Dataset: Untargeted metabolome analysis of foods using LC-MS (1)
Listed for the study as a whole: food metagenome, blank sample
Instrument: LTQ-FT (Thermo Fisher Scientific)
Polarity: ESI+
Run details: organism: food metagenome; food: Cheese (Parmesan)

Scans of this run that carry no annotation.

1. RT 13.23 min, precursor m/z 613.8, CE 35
strong (>30%): 495.9 497.2 498.3 554.5 555.2 556.0 567.0 576.9 596.0
medium (5-30%): 335.4 391.0 440.2 452.2 453.2 467.0 468.2 470.9 484.5 488.0 495.0 523.0 525.1 545.2 546.0 568.9 575.5 578.1 595.0

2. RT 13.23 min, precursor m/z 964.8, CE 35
strong (>30%): 709.6 718.2 732.2 799.5 802.1 818.1 846.1 847.0 849.5 897.1 905.1 906.0 920.4
medium (5-30%): 595.2 606.6 617.3 635.7 672.3 716.9 725.2 730.4 838.0 882.5 904.3 911.0 918.1 928.4 936.6

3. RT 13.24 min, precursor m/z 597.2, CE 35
strong (>30%): 478.8 479.9 481.0 561.0
medium (5-30%): 319.1 338.3 361.1 379.2 387.3 405.5 411.1 422.9 435.1 446.0 449.9 451.3 476.9 506.2 522.8 528.8 533.0 537.6 539.0 540.1 550.4 553.6 558.8 578.4

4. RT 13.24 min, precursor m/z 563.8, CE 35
strong (>30%): 284.1 400.9 402.0 446.2 447.1 448.0 504.3 505.3 506.2 517.0 528.1 544.9
medium (5-30%): 285.2 302.2 371.2 377.2 424.2 428.2 429.0 434.1 436.1 445.1 495.2 503.3 518.1 525.2 525.9 545.6

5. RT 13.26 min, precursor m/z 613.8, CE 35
strong (>30%): 467.0 468.1 496.0 497.1 518.4 524.9 556.0 595.8
medium (5-30%): 381.0 396.5 406.2 440.3 446.2 452.2 453.1 458.1 463.0 471.2 495.0 498.1 515.4 532.2 555.1 560.2 576.0 577.4 594.3 595.1

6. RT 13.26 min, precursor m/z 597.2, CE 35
strong (>30%): 479.0 479.9 481.0 560.8 578.5
medium (5-30%): 319.1 379.2 393.4 405.2 410.1 422.6 434.2 435.2 446.1 450.2 451.1 452.0 456.8 468.2 477.3 481.9 536.6 539.0 550.2 551.1 559.3 579.2 579.9

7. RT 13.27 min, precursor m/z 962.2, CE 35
strong (>30%): 554.3 555.3 758.4 763.0 842.5 845.0 846.0 903.8 913.8 925.1 926.0 943.6
medium (5-30%): 394.0 537.4 730.0 737.1 757.7 761.6 797.4 799.9 813.3 829.7 847.6 874.8 881.5 889.2 944.6 949.0

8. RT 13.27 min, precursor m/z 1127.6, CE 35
strong (>30%): 523.5 1010.0 1011.4 1096.5 1099.8 1127.8
medium (5-30%): 466.0 502.6 1039.0 1073.0 1109.2 1110.8

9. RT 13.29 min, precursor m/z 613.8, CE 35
strong (>30%): 391.3 468.2 471.3 496.0 497.1 498.1 556.1 577.2 578.2 595.1
medium (5-30%): 354.1 367.3 370.1 396.2 426.3 452.1 453.1 466.2 467.5 480.2 484.3 494.9 533.6 553.9 555.2 568.5 576.0 595.9

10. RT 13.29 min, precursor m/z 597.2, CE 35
strong (>30%): 319.2 393.3 405.3 479.4 480.2 553.5 560.9 579.3
medium (5-30%): 274.0 292.0 297.0 357.3 410.4 412.3 432.3 435.2 438.6 442.2 455.0 468.3 477.2 495.3 499.1 529.1 532.9 539.3 559.1 561.6

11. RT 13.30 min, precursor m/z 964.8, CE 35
strong (>30%): 760.2 845.0 863.8 946.3 947.6
medium (5-30%): 520.4 590.4 606.7 638.4 682.3 689.6 721.2 730.3 763.9 765.4 799.0 806.0 807.2 815.4 819.7 846.9 851.6 862.4 864.8 871.3 905.0 905.6 951.4

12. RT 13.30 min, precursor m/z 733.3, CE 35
strong (>30%): 424.3 541.2 715.2
medium (5-30%): 262.2 274.2 292.0 442.4 453.8 697.1
weak (<5%): 244.1 280.1 441.5 471.3 502.1 528.4 529.2 530.3 563.6 583.6 586.3 588.1 611.2 616.0 657.3 669.5 674.9 689.3 716.3

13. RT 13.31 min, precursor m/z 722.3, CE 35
strong (>30%): 501.3
medium (5-30%): 411.3 704.3
weak (<5%): 351.2 429.3 519.2 621.4 650.3

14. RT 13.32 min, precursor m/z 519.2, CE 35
strong (>30%): 429.3 447.3 501.3
medium (5-30%): 298.2 316.2 411.2
weak (<5%): 226.1 244.2 278.1 370.3 459.3

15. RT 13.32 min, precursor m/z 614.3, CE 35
strong (>30%): 368.1 390.5 397.3 410.1 427.8 471.5 478.9 480.0 486.4 497.0 498.8 518.6 524.0 524.6 525.5 530.9 551.4 569.9 591.6 595.3 596.3 597.4 604.4
medium (5-30%): 267.2 332.2 501.5 512.8 585.0

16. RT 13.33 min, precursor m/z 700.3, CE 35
strong (>30%): 479.2
medium (5-30%): 204.1 276.0 370.2 497.2 551.4 635.8 682.3 683.3
weak (<5%): 285.1 357.3 417.6 425.1 496.3 519.4 533.5 550.5 554.2 573.4 586.9 610.1 613.4 627.6 642.6 663.3 684.4 688.1 690.7

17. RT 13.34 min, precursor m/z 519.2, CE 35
strong (>30%): 316.1 429.3 447.2 501.2
medium (5-30%): 226.1 244.2 260.1 298.2 411.3
weak (<5%): 261.1 278.2 370.3 418.3 459.3

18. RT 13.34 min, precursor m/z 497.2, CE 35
strong (>30%): 479.1
medium (5-30%): 204.1 222.0 276.1 294.0
weak (<5%): 186.0

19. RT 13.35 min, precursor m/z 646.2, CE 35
strong (>30%): 204.1 260.3 386.1 479.2 497.2 523.2 628.1
medium (5-30%): 226.1 261.3 276.1 327.4 368.3 400.2 442.2 496.5 499.4 509.7 514.0 517.4 539.2 548.9 559.3 567.6 585.5 597.4 602.3 610.4 629.0

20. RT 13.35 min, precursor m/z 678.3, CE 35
strong (>30%): 474.8 479.1 496.7 497.3 659.4 660.4 661.4 669.3
medium (5-30%): 260.2 276.0 386.2 455.4 461.3 465.3 513.4 518.2 532.3 549.0 549.7 580.5 588.3 600.7 605.7 607.7 612.9 633.5 639.8 670.1

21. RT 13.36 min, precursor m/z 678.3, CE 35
strong (>30%): 329.1 474.9 660.5 661.5 669.4 670.1
medium (5-30%): 226.1 273.1 301.2 322.2 378.0 430.1 458.1 476.6 485.5 512.6 514.4 543.6 547.3 564.3 571.5 578.5 588.4 616.4 634.4 640.3 644.4 659.3

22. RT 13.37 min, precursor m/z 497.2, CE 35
strong (>30%): 479.1
medium (5-30%): 204.1 222.0 276.0 294.1
weak (<5%): 186.0

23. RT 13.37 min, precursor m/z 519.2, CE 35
strong (>30%): 316.2 429.3 447.2 501.3
medium (5-30%): 226.1 244.1 260.1 298.1 370.4 411.2 459.4
weak (<5%): 208.1 261.2 278.2 351.2 418.4

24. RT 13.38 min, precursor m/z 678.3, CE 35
strong (>30%): 458.3 660.3 669.4
medium (5-30%): 255.2 273.0 289.9 323.0 329.2 350.3 421.0 431.3 438.5 475.1 479.1 502.4 513.3 547.1 548.3 550.4 605.2 610.5 616.4 634.5 641.3 647.2 648.5 659.4 661.6

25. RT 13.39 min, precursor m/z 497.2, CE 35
strong (>30%): 479.1
medium (5-30%): 204.0 222.1 276.1 294.1
weak (<5%): 186.0

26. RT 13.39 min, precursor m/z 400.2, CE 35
strong (>30%): 241.1 269.2 287.1 382.2 383.4
medium (5-30%): 155.1 167.0 213.3 218.5 245.1 251.1 258.4 281.1 311.2 352.2 354.6 356.0 365.6 370.0 381.3
weak (<5%): 181.9 232.0 270.9 353.4

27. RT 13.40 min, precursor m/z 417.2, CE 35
strong (>30%): 286.2 304.2 400.3
medium (5-30%): 157.0 227.2 241.2 269.2 287.3 358.3 381.3 399.3
weak (<5%): 175.3 203.1 243.2 268.6 382.3

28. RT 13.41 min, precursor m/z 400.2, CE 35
strong (>30%): 285.1 354.4 381.5 382.4
medium (5-30%): 156.0 169.1 211.3 212.1 218.3 224.1 227.2 229.6 235.3 245.0 249.1 253.9 262.9 267.3 271.2 287.3 302.2 310.2 321.3 326.1 355.4 356.4 383.3 390.8

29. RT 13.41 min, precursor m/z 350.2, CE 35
strong (>30%): 148.1 203.0 332.3 333.2
medium (5-30%): 127.0 129.9 150.0 175.0 195.1 304.3 305.2 306.1
weak (<5%): 165.9 168.1 182.1 208.4 231.0 235.2 245.3 248.1 258.1 279.4 286.0 291.1 293.2 298.5 320.1 331.5

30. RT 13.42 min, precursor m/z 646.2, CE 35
strong (>30%): 404.0 479.0 496.8 499.1 508.5 517.5 523.1 536.2 548.1 559.4 610.1 610.7 615.4 627.3 628.3
medium (5-30%): 240.2 331.3 366.3 388.0 389.4 428.0 443.4 459.9 515.2 545.3 556.7 601.5 618.7

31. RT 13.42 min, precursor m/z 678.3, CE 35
strong (>30%): 436.3 547.4 564.4 661.3
medium (5-30%): 244.2 266.2 323.2 406.2 408.3 529.4 542.3 546.4 551.2 644.5 660.4 662.4 669.7
weak (<5%): 299.3 305.2 329.2 391.3 401.4 458.1 475.2 524.3 615.2 634.4 643.9

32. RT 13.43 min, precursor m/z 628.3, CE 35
strong (>30%): 370.2 479.0 497.0 512.5 610.4 611.4 619.2
medium (5-30%): 203.9 256.2 335.4 382.3 396.4 409.3 410.2 425.2 447.0 495.3 498.4 513.4 519.3 526.3 578.8 581.6 595.4 597.6 606.7 609.5 620.4

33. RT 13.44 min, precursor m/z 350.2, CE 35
strong (>30%): 202.9 305.6 332.1 333.2
medium (5-30%): 174.9 193.0 195.1 201.1 205.2 219.3 220.1 228.1 229.8 235.1 237.4 245.8 252.2 261.8 264.4 278.3 304.3 306.3 321.0 322.3
weak (<5%): 181.5 184.1 269.2 324.3

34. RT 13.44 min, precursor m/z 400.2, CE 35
strong (>30%): 218.2 285.5 381.3 382.3 383.3
medium (5-30%): 155.8 172.9 214.7 233.4 241.3 246.5 249.1 263.3 266.2 269.3 271.4 283.2 288.2 289.2 299.5 311.4 325.1 338.3 341.2 343.2 354.2 356.5 369.3

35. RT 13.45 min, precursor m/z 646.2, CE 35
strong (>30%): 465.1 497.0 515.2 516.3 517.2 545.1 601.6 627.8 628.5 629.6
medium (5-30%): 226.1 276.2 334.3 364.2 366.4 381.9 386.3 400.1 402.2 441.6 443.0 495.1 499.1 508.2 509.4 550.3 610.2 619.5

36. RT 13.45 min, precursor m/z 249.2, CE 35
strong (>30%): 231.1 232.1
medium (5-30%): 132.9 134.1 160.0 177.0 186.9 205.1
weak (<5%): 148.2 159.1 169.9 203.1 204.0

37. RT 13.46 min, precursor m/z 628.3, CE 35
strong (>30%): 370.2 447.1 478.8 497.1 609.4 610.3 611.4 619.1
medium (5-30%): 334.4 365.1 382.3 477.4 480.0 496.4 498.4 499.4 501.6 510.4 512.4 513.4 538.2 547.3 553.1 556.4 583.5 584.2 591.6 620.0

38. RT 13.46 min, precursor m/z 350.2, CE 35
strong (>30%): 148.0 202.9 332.2 333.2
medium (5-30%): 126.9 175.0 196.1 219.1 304.2 305.6 306.3 317.4 331.4
weak (<5%): 130.0 150.2 150.9 187.3 195.2 201.0 218.0 220.0 221.0 248.1 277.8 287.2 290.2 295.9 314.1

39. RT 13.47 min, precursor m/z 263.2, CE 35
strong (>30%): 173.0 191.1 245.2
medium (5-30%): 150.1 201.0 217.0 218.3 227.1 246.1
weak (<5%): 120.0 132.1 156.9 174.1 175.7 177.1 178.0 199.0 200.0 202.3 214.8 219.0 220.1 230.9 235.1 248.5

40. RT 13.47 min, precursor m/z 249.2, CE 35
strong (>30%): 231.1
medium (5-30%): 133.0 134.0 177.1 205.1 232.2
weak (<5%): 141.9 159.9 186.9 204.1

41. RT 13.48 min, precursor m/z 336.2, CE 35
strong (>30%): 204.0 205.0 246.1 276.1 291.3 318.1
medium (5-30%): 150.0 155.1 168.3 173.4 187.1 202.0 207.0 220.3 225.8 231.0 242.2 250.4 261.0 272.3 289.5 290.2 292.2 300.2 301.6 306.3 319.1 330.0

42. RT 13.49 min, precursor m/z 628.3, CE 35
strong (>30%): 479.2 497.3 592.1 609.6
medium (5-30%): 334.3 403.0 410.1 425.1 447.3 451.5 463.3 477.3 481.5 498.4 499.4 512.1 522.1 537.4 556.3 569.5 582.3 584.3 585.1 590.4 604.9 610.4 616.1 619.0

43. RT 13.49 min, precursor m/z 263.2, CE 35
strong (>30%): 173.0 191.0 245.1
medium (5-30%): 132.1 201.1 217.2 219.3 227.1 246.1
weak (<5%): 146.8 156.8 160.0 174.1 192.2

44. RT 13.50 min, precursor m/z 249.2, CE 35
strong (>30%): 231.1
medium (5-30%): 132.9 134.0 159.9 186.9 205.1 232.0
weak (<5%): 142.0 173.1 177.0 189.1 204.0 213.0

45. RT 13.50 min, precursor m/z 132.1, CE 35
strong (>30%): 86.0

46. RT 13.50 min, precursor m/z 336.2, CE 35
strong (>30%): 205.0 246.1 276.2 290.1 318.1
medium (5-30%): 132.1 147.9 186.3 203.8 210.0 216.2 219.4 221.1 226.0 231.1 250.1 257.9 261.2 264.2 275.0 288.4 291.4 292.1 300.3 306.1 317.1 319.1 324.4

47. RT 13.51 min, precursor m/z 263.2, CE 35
strong (>30%): 172.9 245.0
medium (5-30%): 190.8 199.0 217.0 219.1 227.1 228.1 233.0 240.3 246.1
weak (<5%): 86.1 119.9 137.0 149.2 174.1 200.1 201.1 201.9 218.1 221.9 234.9

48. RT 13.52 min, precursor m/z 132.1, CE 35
strong (>30%): 85.9

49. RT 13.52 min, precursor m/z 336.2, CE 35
strong (>30%): 246.1 274.1 290.2 291.1 292.1 318.2 319.3
medium (5-30%): 138.0 173.0 207.1 220.9 226.0 231.1 236.2 238.0 239.2 248.2 256.0 263.9 267.9 271.4 275.2 276.3 303.4 306.2 314.7 324.0 329.9

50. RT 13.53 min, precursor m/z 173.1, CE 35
strong (>30%): 127.0
medium (5-30%): 86.8 101.9 112.1 112.8 116.0 126.0 128.2 131.6 145.1 155.0 156.1
weak (<5%): 69.9 83.9 85.0 99.4 105.1 129.9 140.8 143.0

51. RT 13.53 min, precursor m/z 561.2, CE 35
strong (>30%): 471.3 489.3 543.3
medium (5-30%): 268.2 358.3
weak (<5%): 244.1 431.5 432.2 453.1 472.3 501.3 525.0
